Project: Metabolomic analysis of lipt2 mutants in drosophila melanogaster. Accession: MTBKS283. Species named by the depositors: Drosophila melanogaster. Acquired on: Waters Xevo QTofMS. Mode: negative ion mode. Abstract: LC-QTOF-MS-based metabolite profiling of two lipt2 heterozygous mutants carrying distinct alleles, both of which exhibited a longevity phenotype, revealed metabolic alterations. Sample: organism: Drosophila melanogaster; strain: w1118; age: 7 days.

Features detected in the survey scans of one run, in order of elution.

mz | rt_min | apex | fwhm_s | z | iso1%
344.980 | 16.25 | 6.8e0 | 5 | - | -
742.540 | 16.25 | 6.1e0 | 5 | - | -
683.544 | 16.26 | 6.1e0 | 8 | - | -
87.046 | 16.26 | 3.0e0 | 5 | - | -
102.931 | 16.27 | 9.7e0 | 10 | - | -
85.027 | 16.27 | 2.0e0 | 3 | - | -
168.993 | 16.29 | 1.2e1 | 4 | - | -
726.555 | 16.29 | 1.1e1 | 12 | - | -
276.997 | 16.30 | 1.0e1 | 10 | - | -
285.276 | 16.30 | 8.1e0 | 7 | - | -
121.028 | 16.30 | 6.5e0 | 6 | - | -
267.159 | 16.30 | 5.1e0 | 8 | - | -
269.246 | 16.30 | 5.1e0 | 6 | - | -
61.988 | 16.30 | 4.1e0 | 7 | - | -
307.230 | 16.31 | 1.3e1 | 10 | - | -
725.554 | 16.31 | 1.2e1 | 3 | - | -
132.944 | 16.31 | 1.2e1 | 7 | - | -
60.016 | 16.32 | 7.1e0 | 13 | - | -
221.006 | 16.32 | 4.1e0 | 8 | - | -
87.046 | 16.32 | 3.0e0 | 5 | - | -
87.007 | 16.32 | 3.0e0 | 6 | - | -
574.923 | 16.33 | 8.1e0 | 6 | - | -
370.968 | 16.33 | 7.1e0 | 4 | - | -
292.939 | 16.33 | 3.0e0 | 4 | - | -
285.265 | 16.34 | 9.1e0 | 5 | - | -
166.994 | 16.34 | 8.1e0 | 6 | - | -
68.998 | 16.34 | 7.1e0 | 20 | - | -
142.478 | 16.34 | 6.1e0 | 6 | - | -
87.050 | 16.34 | 4.1e0 | 6 | - | -
351.253 | 16.36 | 1.2e1 | 11 | - | -
158.119 | 16.36 | 4.1e0 | 11 | - | -
330.972 | 16.37 | 1.0e1 | 6 | - | -
129.976 | 16.37 | 9.1e0 | 8 | - | -
115.922 | 16.38 | 5.1e0 | 4 | - | -
171.144 | 16.38 | 4.1e0 | 9 | - | -
802.561 | 16.38 | 3.0e0 | 4 | - | -
171.106 | 16.38 | 2.0e0 | 5 | - | -
128.705 | 16.39 | 2.0e0 | 7 | - | -
115.078 | 16.40 | 4.1e0 | 10 | - | -
278.992 | 16.40 | 3.0e0 | 4 | - | -
